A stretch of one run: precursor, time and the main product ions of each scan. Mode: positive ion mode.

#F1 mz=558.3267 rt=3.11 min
m/e | 360.180 | 263.118 | 361.184 | 264.121 | 70.006 | 171.116 | 362.185 | 195.083 | 126.012 | 199.114
rel_int | 999 | 976 | 200 | 181 | 95 | 87 | 54 | 49 | 48 | 42

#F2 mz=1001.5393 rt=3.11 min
m/e | 1001.536 | 581.366 | 730.379 | 421.165 | 787.404 | 617.293 | 731.381 | 292.111 | 788.412 | 582.372
rel_int | 999 | 968 | 659 | 635 | 519 | 497 | 367 | 322 | 274 | 262

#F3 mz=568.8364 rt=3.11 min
m/e | 230.088 | 468.240 | 231.090 | 213.060 | 229.127 | 339.188 | 129.059 | 116.025 | 226.093 | 133.018
rel_int | 999 | 212 | 145 | 141 | 134 | 90 | 89 | 71 | 68 | 67

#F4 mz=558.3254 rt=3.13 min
m/e | 360.179 | 263.118 | 361.181 | 136.034 | 70.007 | 264.123 | 244.142 | 235.120 | 217.106 | 183.116
rel_int | 999 | 914 | 222 | 183 | 119 | 91 | 81 | 74 | 63 | 52

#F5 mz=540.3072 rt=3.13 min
m/e | 215.112 | 200.110 | 228.108 | 537.299 | 216.116 | 308.180 | 70.007 | 409.230 | 316.170 | 183.080
rel_int | 999 | 878 | 186 | 176 | 141 | 141 | 139 | 122 | 117 | 110

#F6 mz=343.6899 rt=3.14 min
m/e | 214.104 | 229.131 | 70.007 | 110.025 | 311.166 | 112.040 | 163.039 | 169.072 | 244.143 | 217.106
rel_int | 999 | 716 | 615 | 539 | 474 | 452 | 383 | 355 | 291 | 277

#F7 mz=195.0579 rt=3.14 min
m/e | 138.026 | 132.917 | 195.057 | 150.931 | 110.025 | 83.006 | 72.878 | 139.028 | 142.915 | 90.895
rel_int | 999 | 413 | 332 | 291 | 252 | 126 | 84 | 82 | 81 | 79

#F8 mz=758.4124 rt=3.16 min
m/e | 344.168 | 588.302 | 227.077 | 345.171 | 217.107 | 589.304 | 245.105 | 268.144 | 199.078 | 758.411
rel_int | 999 | 337 | 236 | 176 | 145 | 135 | 130 | 120 | 73 | 66

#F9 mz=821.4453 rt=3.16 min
m/e | 437.196 | 215.112 | 409.198 | 550.284 | 272.141 | 169.099 | 338.121 | 385.234 | 607.309 | 438.198
rel_int | 999 | 916 | 456 | 445 | 435 | 389 | 339 | 334 | 272 | 246

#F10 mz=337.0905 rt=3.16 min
m/e | 110.025 | 292.969 | 70.007 | 244.141 | 101.902 | 129.059 | 84.027 | 197.942 | 147.074 | 337.090
rel_int | 999 | 262 | 250 | 184 | 171 | 166 | 165 | 151 | 150 | 133

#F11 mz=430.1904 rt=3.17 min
m/e | 380.654 | 430.190 | 310.144 | 381.153 | 316.125 | 380.162 | 330.121 | 72.022 | 270.114 | 287.137
rel_int | 999 | 560 | 493 | 381 | 184 | 128 | 126 | 124 | 124 | 117

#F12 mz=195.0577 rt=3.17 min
m/e | 138.026 | 150.931 | 195.059 | 110.024 | 132.916 | 122.998 | 139.030 | 155.939 | 90.895 | 72.879
rel_int | 999 | 306 | 294 | 281 | 236 | 168 | 94 | 85 | 74 | 52

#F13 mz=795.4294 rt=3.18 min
m/e | 230.088 | 354.154 | 467.245 | 439.246 | 566.317 | 86.044 | 468.251 | 225.097 | 567.319 | 355.155
rel_int | 999 | 386 | 342 | 219 | 173 | 147 | 100 | 96 | 78 | 73

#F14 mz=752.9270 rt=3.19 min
m/e | 215.112 | 653.363 | 340.148 | 453.237 | 638.351 | 635.352 | 344.168 | 226.093 | 316.171 | 216.115
rel_int | 999 | 413 | 300 | 291 | 276 | 220 | 209 | 195 | 170 | 153

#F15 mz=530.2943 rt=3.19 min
m/e | 229.129 | 155.044 | 127.044 | 230.132 | 284.121 | 70.007 | 120.037 | 302.132 | 217.105 | 156.047
rel_int | 999 | 488 | 294 | 161 | 69 | 67 | 57 | 52 | 46 | 44

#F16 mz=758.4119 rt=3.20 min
m/e | 344.168 | 588.302 | 227.076 | 268.146 | 217.107 | 345.172 | 245.106 | 589.305 | 491.246 | 215.111
rel_int | 999 | 314 | 204 | 163 | 162 | 145 | 126 | 110 | 87 | 77

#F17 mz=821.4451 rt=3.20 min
m/e | 437.197 | 215.113 | 550.286 | 409.200 | 169.100 | 338.121 | 385.234 | 272.139 | 438.200 | 607.312
rel_int | 999 | 869 | 533 | 524 | 452 | 438 | 425 | 407 | 344 | 292

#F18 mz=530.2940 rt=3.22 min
m/e | 229.129 | 155.045 | 127.044 | 230.132 | 70.007 | 284.120 | 120.036 | 302.133 | 376.212 | 183.116
rel_int | 999 | 575 | 395 | 125 | 115 | 72 | 60 | 59 | 48 | 44

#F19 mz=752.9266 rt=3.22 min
m/e | 215.112 | 653.364 | 453.238 | 340.146 | 638.354 | 635.348 | 316.171 | 216.114 | 636.346 | 654.370
rel_int | 999 | 371 | 309 | 285 | 230 | 165 | 149 | 148 | 129 | 123

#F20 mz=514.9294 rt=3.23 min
m/e | 173.095 | 86.042 | 201.095 | 136.037 | 215.110 | 385.674 | 198.096 | 127.044 | 245.087 | 70.005
rel_int | 999 | 120 | 109 | 107 | 106 | 97 | 86 | 83 | 81 | 78

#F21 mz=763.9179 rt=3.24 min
m/e | 215.112 | 663.856 | 340.147 | 664.361 | 453.237 | 226.093 | 440.244 | 229.128 | 173.094 | 653.359
rel_int | 999 | 554 | 484 | 439 | 316 | 273 | 271 | 231 | 213 | 211

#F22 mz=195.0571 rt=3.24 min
m/e | 138.026 | 150.931 | 110.024 | 195.059 | 132.918 | 122.998 | 72.880 | 139.026 | 83.006 | 90.894
rel_int | 999 | 350 | 313 | 229 | 165 | 92 | 86 | 71 | 66 | 58

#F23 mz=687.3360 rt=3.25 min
m/e | 229.129 | 440.244 | 217.055 | 212.075 | 534.216 | 288.100 | 230.133 | 647.305 | 70.006 | 309.128
rel_int | 999 | 269 | 215 | 174 | 163 | 134 | 128 | 81 | 68 | 67

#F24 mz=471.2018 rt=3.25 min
m/e | 229.129 | 120.036 | 217.055 | 171.042 | 70.006 | 189.055 | 382.118 | 212.074 | 288.101 | 129.024
rel_int | 999 | 649 | 555 | 484 | 372 | 364 | 234 | 213 | 208 | 200

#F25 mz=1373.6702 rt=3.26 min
m/e | 440.243 | 934.421 | 1373.669 | 935.425 | 229.129 | 821.334 | 916.411 | 906.426 | 441.246 | 534.217
rel_int | 999 | 905 | 635 | 362 | 333 | 228 | 215 | 157 | 155 | 146

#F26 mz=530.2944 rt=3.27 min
m/e | 229.130 | 155.044 | 127.043 | 70.006 | 230.134 | 120.037 | 396.199 | 183.119 | 468.242 | 284.119
rel_int | 999 | 460 | 377 | 211 | 194 | 167 | 138 | 92 | 76 | 76

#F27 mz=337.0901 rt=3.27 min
m/e | 110.024 | 292.965 | 215.957 | 337.092 | 120.037 | 197.944 | 147.074 | 244.140 | 98.925 | 129.059
rel_int | 999 | 259 | 190 | 178 | 176 | 174 | 169 | 157 | 122 | 121

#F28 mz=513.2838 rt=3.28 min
m/e | 245.091 | 171.115 | 455.259 | 342.167 | 120.037 | 246.094 | 427.261 | 472.289 | 70.007 | 456.261
rel_int | 999 | 309 | 304 | 291 | 150 | 138 | 130 | 130 | 123 | 98

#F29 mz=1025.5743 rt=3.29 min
m/e | 827.435 | 828.439 | 781.466 | 583.323 | 1025.576 | 782.467 | 584.327 | 455.259 | 829.440 | 342.167
rel_int | 999 | 454 | 385 | 379 | 351 | 166 | 126 | 116 | 110 | 98

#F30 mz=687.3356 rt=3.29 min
m/e | 229.129 | 217.054 | 212.076 | 440.244 | 230.131 | 534.216 | 288.100 | 343.186 | 309.128 | 685.377
rel_int | 999 | 205 | 205 | 173 | 167 | 149 | 99 | 79 | 69 | 65

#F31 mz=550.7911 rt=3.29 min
m/e | 230.089 | 337.210 | 136.035 | 365.206 | 235.119 | 217.107 | 213.061 | 231.090 | 252.110 | 155.045
rel_int | 999 | 384 | 227 | 226 | 180 | 148 | 146 | 141 | 128 | 127

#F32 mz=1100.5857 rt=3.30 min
m/e | 594.324 | 1100.585 | 838.449 | 365.206 | 595.326 | 337.209 | 839.454 | 871.479 | 609.340 | 230.087
rel_int | 999 | 744 | 416 | 406 | 384 | 244 | 226 | 176 | 163 | 121

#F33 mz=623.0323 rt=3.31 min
m/e | 623.032 | 540.003 | 558.015 | 477.984 | 475.989 | 393.959 | 455.981 | 415.965 | 413.968 | 331.939
rel_int | 999 | 841 | 277 | 275 | 187 | 160 | 147 | 109 | 89 | 82

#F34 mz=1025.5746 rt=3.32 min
m/e | 827.434 | 828.437 | 1025.576 | 781.466 | 583.323 | 782.469 | 682.392 | 455.258 | 829.441 | 584.327
rel_int | 999 | 469 | 370 | 351 | 271 | 143 | 114 | 106 | 101 | 90

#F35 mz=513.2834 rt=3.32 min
m/e | 245.091 | 455.260 | 171.115 | 342.166 | 246.095 | 427.264 | 486.266 | 120.036 | 70.008 | 195.082
rel_int | 999 | 482 | 300 | 269 | 162 | 158 | 157 | 156 | 152 | 143

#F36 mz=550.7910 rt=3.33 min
m/e | 230.088 | 365.206 | 337.209 | 231.095 | 136.035 | 235.118 | 183.117 | 70.008 | 337.090 | 245.102
rel_int | 999 | 247 | 238 | 220 | 220 | 214 | 195 | 153 | 124 | 123

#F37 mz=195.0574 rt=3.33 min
m/e | 138.026 | 195.058 | 110.025 | 132.917 | 150.931 | 122.999 | 139.029 | 148.936 | 90.898 | 100.893
rel_int | 999 | 445 | 360 | 281 | 221 | 130 | 91 | 79 | 74 | 69

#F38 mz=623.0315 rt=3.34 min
m/e | 623.032 | 540.003 | 477.983 | 558.013 | 475.987 | 455.980 | 393.960 | 415.963 | 413.967 | 541.007
rel_int | 999 | 828 | 349 | 324 | 173 | 167 | 161 | 138 | 119 | 78

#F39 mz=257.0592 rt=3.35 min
m/e | 255.043 | 123.000 | 107.002 | 98.926 | 94.998 | 199.045 | 116.941 | 136.983 | 163.004 | 132.917
rel_int | 999 | 899 | 881 | 703 | 558 | 544 | 452 | 434 | 432 | 281

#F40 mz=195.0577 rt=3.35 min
m/e | 138.025 | 195.058 | 150.931 | 132.917 | 110.024 | 122.998 | 108.994 | 139.030 | 142.913 | 83.008
rel_int | 999 | 312 | 236 | 221 | 164 | 139 | 99 | 62 | 58 | 56

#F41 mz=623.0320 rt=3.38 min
m/e | 623.032 | 540.004 | 477.983 | 558.015 | 475.987 | 455.981 | 393.960 | 413.968 | 541.007 | 415.964
rel_int | 999 | 871 | 344 | 305 | 189 | 149 | 140 | 102 | 99 | 98

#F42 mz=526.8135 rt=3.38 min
m/e | 229.129 | 86.043 | 230.133 | 313.675 | 70.007 | 441.755 | 523.333 | 169.100 | 314.178 | 399.239
rel_int | 999 | 127 | 126 | 120 | 96 | 85 | 71 | 70 | 60 | 56

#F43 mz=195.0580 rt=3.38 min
m/e | 138.026 | 195.059 | 132.916 | 110.023 | 122.999 | 150.930 | 72.879 | 108.991 | 90.895 | 142.913
rel_int | 999 | 284 | 252 | 187 | 184 | 172 | 77 | 73 | 69 | 68

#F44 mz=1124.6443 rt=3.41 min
m/e | 926.504 | 1124.644 | 927.508 | 781.466 | 583.323 | 782.468 | 928.513 | 584.326 | 455.259 | 342.168
rel_int | 999 | 530 | 529 | 483 | 436 | 207 | 170 | 146 | 123 | 120

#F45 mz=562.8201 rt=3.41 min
m/e | 171.116 | 344.168 | 227.077 | 455.259 | 199.078 | 342.166 | 472.284 | 245.102 | 292.150 | 72.024
rel_int | 999 | 968 | 790 | 786 | 632 | 466 | 308 | 306 | 263 | 253

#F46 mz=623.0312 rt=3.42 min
m/e | 623.033 | 540.004 | 477.983 | 558.015 | 475.988 | 393.961 | 455.982 | 415.963 | 413.969 | 331.940
rel_int | 999 | 760 | 320 | 305 | 166 | 150 | 121 | 103 | 83 | 76

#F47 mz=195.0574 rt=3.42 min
m/e | 138.026 | 150.931 | 132.917 | 195.058 | 122.999 | 110.025 | 142.914 | 83.007 | 90.896 | 139.030
rel_int | 999 | 321 | 295 | 291 | 219 | 216 | 159 | 129 | 124 | 99

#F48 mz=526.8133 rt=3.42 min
m/e | 229.129 | 230.135 | 70.005 | 342.191 | 398.737 | 441.762 | 523.327 | 86.043 | 376.207 | 183.116
rel_int | 999 | 147 | 109 | 87 | 82 | 75 | 65 | 60 | 60 | 55

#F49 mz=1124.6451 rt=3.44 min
m/e | 926.505 | 927.508 | 1124.642 | 583.323 | 781.464 | 782.467 | 455.258 | 928.513 | 584.325 | 344.167
rel_int | 999 | 495 | 487 | 474 | 458 | 196 | 166 | 163 | 137 | 114

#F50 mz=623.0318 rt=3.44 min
m/e | 623.032 | 540.003 | 477.984 | 558.014 | 475.988 | 393.960 | 455.982 | 415.963 | 413.967 | 541.007
rel_int | 999 | 784 | 277 | 275 | 175 | 141 | 138 | 100 | 93 | 89

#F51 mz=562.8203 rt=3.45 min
m/e | 344.170 | 455.259 | 171.116 | 227.076 | 342.169 | 199.079 | 199.114 | 472.284 | 292.147 | 72.022
rel_int | 999 | 680 | 642 | 610 | 542 | 460 | 378 | 288 | 257 | 222

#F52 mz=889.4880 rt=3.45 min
m/e | 383.218 | 627.351 | 229.130 | 384.221 | 889.486 | 628.352 | 286.157 | 245.106 | 263.117 | 217.107
rel_int | 999 | 378 | 214 | 196 | 141 | 132 | 123 | 92 | 78 | 78

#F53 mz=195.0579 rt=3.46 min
m/e | 138.025 | 132.917 | 195.058 | 110.024 | 150.931 | 139.028 | 122.998 | 142.915 | 72.880 | 168.948
rel_int | 999 | 343 | 332 | 312 | 237 | 144 | 141 | 113 | 101 | 75

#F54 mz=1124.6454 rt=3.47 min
m/e | 926.505 | 927.507 | 1124.643 | 583.323 | 781.465 | 782.475 | 928.505 | 455.257 | 584.319 | 344.166
rel_int | 999 | 574 | 502 | 448 | 440 | 203 | 152 | 130 | 130 | 116

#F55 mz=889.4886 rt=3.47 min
m/e | 383.219 | 627.351 | 229.129 | 384.223 | 889.490 | 286.158 | 628.353 | 245.106 | 217.106 | 263.117
rel_int | 999 | 360 | 314 | 228 | 216 | 165 | 133 | 117 | 94 | 86

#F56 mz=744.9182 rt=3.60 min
m/e | 229.131 | 169.100 | 437.197 | 338.120 | 409.201 | 550.285 | 438.198 | 70.007 | 230.133 | 339.124
rel_int | 999 | 570 | 490 | 384 | 346 | 209 | 155 | 125 | 115 | 104

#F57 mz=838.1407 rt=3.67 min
m/e | 245.091 | 583.322 | 340.147 | 653.357 | 246.093 | 342.165 | 827.438 | 638.352 | 455.260 | 453.237
rel_int | 999 | 347 | 166 | 157 | 150 | 142 | 133 | 114 | 107 | 102

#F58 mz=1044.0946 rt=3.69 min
m/e | 245.089 | 827.438 | 583.323 | 828.444 | 246.094 | 355.146 | 584.329 | 829.445 | 1032.617 | 865.477
rel_int | 999 | 335 | 250 | 157 | 118 | 101 | 97 | 78 | 77 | 67

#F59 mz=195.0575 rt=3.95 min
m/e | 138.025 | 195.058 | 132.916 | 122.999 | 150.931 | 110.025 | 108.994 | 139.030 | 155.934 | 173.953
rel_int | 999 | 444 | 261 | 190 | 188 | 185 | 107 | 65 | 45 | 45

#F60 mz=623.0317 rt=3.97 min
m/e | 623.032 | 540.003 | 477.984 | 558.015 | 475.988 | 393.960 | 455.981 | 331.939 | 413.967 | 415.963
rel_int | 999 | 843 | 349 | 317 | 218 | 154 | 154 | 111 | 109 | 108

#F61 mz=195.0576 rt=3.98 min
m/e | 138.026 | 195.058 | 110.024 | 150.929 | 122.999 | 132.917 | 139.029 | 83.007 | 142.914 | 101.902
rel_int | 999 | 291 | 166 | 147 | 144 | 128 | 102 | 77 | 57 | 51

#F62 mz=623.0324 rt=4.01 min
m/e | 623.033 | 540.003 | 477.984 | 558.013 | 393.961 | 475.989 | 455.981 | 413.967 | 541.006 | 415.964
rel_int | 999 | 839 | 337 | 298 | 211 | 194 | 170 | 122 | 119 | 112

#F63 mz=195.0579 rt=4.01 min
m/e | 138.026 | 195.058 | 110.024 | 132.916 | 122.998 | 150.932 | 98.926 | 139.029 | 83.006 | 142.915
rel_int | 999 | 408 | 257 | 130 | 104 | 92 | 68 | 65 | 61 | 52

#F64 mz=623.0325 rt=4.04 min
m/e | 623.033 | 540.003 | 477.983 | 558.015 | 475.988 | 393.960 | 455.980 | 413.966 | 541.005 | 415.964
rel_int | 999 | 799 | 306 | 281 | 173 | 149 | 125 | 104 | 96 | 92

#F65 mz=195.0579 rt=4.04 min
m/e | 138.025 | 195.058 | 110.024 | 132.917 | 122.998 | 150.932 | 108.993 | 168.948 | 94.959 | 166.947
rel_int | 999 | 285 | 206 | 180 | 145 | 130 | 44 | 29 | 26 | 25

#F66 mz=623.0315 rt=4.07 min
m/e | 623.032 | 540.003 | 558.013 | 477.984 | 393.961 | 455.981 | 475.987 | 413.967 | 415.962 | 541.006
rel_int | 999 | 863 | 321 | 290 | 180 | 166 | 162 | 132 | 118 | 116

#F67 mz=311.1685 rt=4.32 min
m/e | 209.089 | 191.076 | 153.018 | 237.088 | 210.093 | 110.997 | 181.088 | 238.092 | 135.001 | 163.077
rel_int | 999 | 233 | 167 | 163 | 133 | 95 | 73 | 48 | 38 | 35

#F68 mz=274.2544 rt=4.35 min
m/e | 274.254 | 256.242 | 88.024 | 106.038 | 116.942 | 230.222 | 195.058 | 102.041 | 98.926 | 134.953
rel_int | 999 | 213 | 118 | 90 | 79 | 73 | 54 | 52 | 50 | 44

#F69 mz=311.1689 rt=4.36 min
m/e | 209.090 | 237.089 | 210.092 | 191.076 | 153.016 | 181.017 | 104.985 | 110.997 | 181.093 | 98.925
rel_int | 999 | 174 | 155 | 150 | 145 | 140 | 100 | 100 | 94 | 88

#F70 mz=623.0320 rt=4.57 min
m/e | 623.033 | 540.002 | 558.015 | 477.984 | 475.987 | 393.960 | 413.968 | 455.979 | 415.965 | 541.006
rel_int | 999 | 876 | 371 | 326 | 244 | 176 | 167 | 160 | 120 | 114

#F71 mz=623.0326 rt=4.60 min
m/e | 623.032 | 540.003 | 477.983 | 558.014 | 475.987 | 455.980 | 393.960 | 413.968 | 331.938 | 415.962
rel_int | 999 | 936 | 302 | 285 | 175 | 162 | 145 | 113 | 103 | 85

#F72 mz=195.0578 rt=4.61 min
m/e | 138.026 | 195.058 | 110.025 | 122.999 | 132.917 | 150.932 | 90.896 | 94.999 | 120.984 | 142.913
rel_int | 999 | 277 | 247 | 146 | 106 | 84 | 73 | 72 | 71 | 60

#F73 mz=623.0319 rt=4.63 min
m/e | 623.031 | 540.003 | 558.016 | 477.983 | 475.990 | 455.980 | 393.961 | 415.964 | 413.967 | 541.006
rel_int | 999 | 787 | 337 | 333 | 216 | 209 | 182 | 127 | 108 | 98

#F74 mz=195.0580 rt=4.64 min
m/e | 138.026 | 110.024 | 195.057 | 150.929 | 122.998 | 132.916 | 90.895 | 139.029 | 83.008 | 94.999
rel_int | 999 | 330 | 249 | 229 | 198 | 188 | 93 | 87 | 81 | 49

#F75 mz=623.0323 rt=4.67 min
m/e | 623.032 | 540.003 | 477.984 | 558.015 | 393.961 | 475.986 | 455.981 | 413.969 | 541.003 | 415.962
rel_int | 999 | 801 | 301 | 289 | 174 | 166 | 140 | 119 | 86 | 82

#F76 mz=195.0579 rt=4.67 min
m/e | 138.026 | 195.058 | 110.024 | 132.916 | 150.932 | 139.028 | 95.000 | 83.006 | 123.002 | 68.986
rel_int | 999 | 346 | 318 | 148 | 115 | 111 | 73 | 70 | 51 | 46

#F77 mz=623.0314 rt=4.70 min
m/e | 623.032 | 540.004 | 477.985 | 558.012 | 393.961 | 475.987 | 455.981 | 413.966 | 415.965 | 541.007
rel_int | 999 | 908 | 324 | 307 | 197 | 180 | 142 | 122 | 114 | 89

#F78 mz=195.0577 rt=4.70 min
m/e | 138.025 | 110.024 | 150.930 | 195.059 | 132.917 | 139.027 | 122.998 | 142.914 | 101.902 | 90.896
rel_int | 999 | 295 | 250 | 189 | 163 | 86 | 56 | 55 | 48 | 46

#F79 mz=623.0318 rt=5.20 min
m/e | 623.032 | 540.003 | 477.983 | 558.013 | 475.985 | 415.964 | 393.962 | 455.983 | 413.972 | 331.935
rel_int | 999 | 907 | 338 | 258 | 179 | 150 | 141 | 118 | 97 | 83

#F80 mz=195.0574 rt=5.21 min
m/e | 138.026 | 195.058 | 110.024 | 123.000 | 132.916 | 150.933 | 139.029 | 142.916 | 108.992 | 90.894
rel_int | 999 | 245 | 182 | 140 | 125 | 114 | 105 | 88 | 44 | 43

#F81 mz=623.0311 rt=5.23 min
m/e | 623.032 | 540.003 | 477.984 | 558.015 | 393.961 | 415.964 | 455.981 | 475.987 | 413.971 | 541.008
rel_int | 999 | 930 | 318 | 274 | 181 | 181 | 155 | 137 | 135 | 97

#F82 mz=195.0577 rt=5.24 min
m/e | 138.026 | 110.024 | 195.061 | 132.916 | 150.933 | 122.997 | 83.005 | 111.011 | 108.995 | 139.027
rel_int | 999 | 305 | 184 | 145 | 106 | 99 | 61 | 55 | 52 | 48

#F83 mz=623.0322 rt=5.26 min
m/e | 623.033 | 540.002 | 477.984 | 558.015 | 475.989 | 393.960 | 415.962 | 455.984 | 413.967 | 351.944
rel_int | 999 | 779 | 319 | 285 | 189 | 164 | 156 | 126 | 105 | 81

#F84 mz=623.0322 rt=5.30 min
m/e | 623.032 | 540.002 | 477.984 | 558.013 | 475.988 | 393.961 | 455.981 | 413.968 | 415.963 | 351.947
rel_int | 999 | 754 | 333 | 272 | 209 | 171 | 163 | 150 | 126 | 86

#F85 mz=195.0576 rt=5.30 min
m/e | 138.025 | 110.025 | 195.060 | 150.930 | 139.031 | 90.896 | 116.922 | 131.919 | 122.998
rel_int | 999 | 216 | 203 | 77 | 76 | 72 | 52 | 48 | 44

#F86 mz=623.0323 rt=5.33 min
m/e | 623.033 | 540.002 | 477.985 | 558.013 | 475.992 | 455.980 | 393.960 | 415.963 | 413.968 | 331.940
rel_int | 999 | 849 | 261 | 261 | 166 | 152 | 126 | 116 | 109 | 77

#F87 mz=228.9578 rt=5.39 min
m/e | 64.918 | 102.044 | 88.023 | 107.012
rel_int | 999 | 751 | 425 | 414

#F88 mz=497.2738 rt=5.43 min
m/e | 497.275 | 441.208 | 442.206 | 186.963 | 205.054 | 128.911 | 172.947
rel_int | 999 | 273 | 130 | 110 | 62 | 60 | 54

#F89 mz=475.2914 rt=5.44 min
m/e | 307.092 | 251.024 | 363.160 | 364.162 | 252.029 | 308.097 | 419.226 | 104.944 | 473.342 | 420.235
rel_int | 999 | 885 | 728 | 193 | 123 | 117 | 95 | 80 | 46 | 38

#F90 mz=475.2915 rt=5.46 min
m/e | 307.092 | 251.025 | 363.158 | 364.164 | 308.095 | 252.027 | 419.228 | 473.347 | 365.166 | 128.911
rel_int | 999 | 899 | 791 | 233 | 169 | 160 | 96 | 58 | 47 | 40

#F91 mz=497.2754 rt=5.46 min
m/e | 497.273 | 441.211 | 186.962 | 442.213 | 495.236 | 104.943 | 107.918 | 109.017 | 166.977
rel_int | 999 | 241 | 103 | 64 | 60 | 40 | 36 | 35 | 34

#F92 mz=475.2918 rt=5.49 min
m/e | 307.093 | 251.024 | 363.160 | 364.165 | 308.097 | 473.338 | 252.028 | 419.228 | 174.985 | 253.027
rel_int | 999 | 887 | 831 | 215 | 193 | 155 | 84 | 66 | 42 | 37

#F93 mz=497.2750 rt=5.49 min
m/e | 497.275 | 441.211 | 442.213 | 107.919 | 186.962 | 104.944 | 200.991
rel_int | 999 | 166 | 58 | 42 | 33 | 32 | 24

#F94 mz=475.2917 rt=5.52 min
m/e | 307.093 | 363.161 | 251.024 | 364.163 | 308.094 | 252.025 | 419.228 | 473.338 | 269.035 | 325.101
rel_int | 999 | 851 | 770 | 229 | 133 | 81 | 72 | 58 | 50 | 28

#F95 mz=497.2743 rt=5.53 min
m/e | 497.275 | 441.212 | 104.943 | 186.964 | 442.216 | 128.913 | 330.956 | 120.925
rel_int | 999 | 225 | 74 | 55 | 54 | 30 | 25 | 23

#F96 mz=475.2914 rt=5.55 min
m/e | 307.092 | 363.160 | 251.024 | 308.096 | 364.163 | 252.028 | 419.227 | 473.339 | 309.099 | 128.912
rel_int | 999 | 951 | 872 | 196 | 143 | 122 | 53 | 46 | 38 | 23

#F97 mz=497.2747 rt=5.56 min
m/e | 497.275 | 441.211 | 442.213 | 104.946 | 186.964 | 128.912 | 309.103 | 235.027 | 353.075 | 495.248
rel_int | 999 | 337 | 81 | 40 | 38 | 25 | 22 | 19 | 18 | 18

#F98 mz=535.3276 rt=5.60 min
m/e | 497.274 | 363.159 | 307.092 | 364.166 | 419.226 | 251.024 | 498.277 | 441.208 | 308.097 | 475.290
rel_int | 999 | 939 | 451 | 242 | 226 | 212 | 167 | 153 | 91 | 83

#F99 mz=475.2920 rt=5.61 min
m/e | 251.024 | 307.093 | 363.160 | 364.163 | 308.094 | 252.028 | 419.224 | 309.098 | 365.165
rel_int | 999 | 940 | 778 | 178 | 148 | 135 | 67 | 25 | 22

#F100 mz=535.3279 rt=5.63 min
m/e | 497.275 | 363.160 | 307.091 | 419.225 | 251.026 | 364.162 | 441.212 | 498.278 | 228.960 | 308.098
rel_int | 999 | 733 | 445 | 211 | 185 | 181 | 110 | 100 | 93 | 81

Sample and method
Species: Bacteroides thetaiotaomicron
Mass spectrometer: impact HD
Study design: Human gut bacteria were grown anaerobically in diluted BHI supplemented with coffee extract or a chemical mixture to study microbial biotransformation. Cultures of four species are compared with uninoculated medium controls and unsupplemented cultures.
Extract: 50% methanol-water
Treatment: chemical mixture
Strain: VPI-5482
Medium: diluted BHI
Time: 48 h
Setting: anaerobic
Title: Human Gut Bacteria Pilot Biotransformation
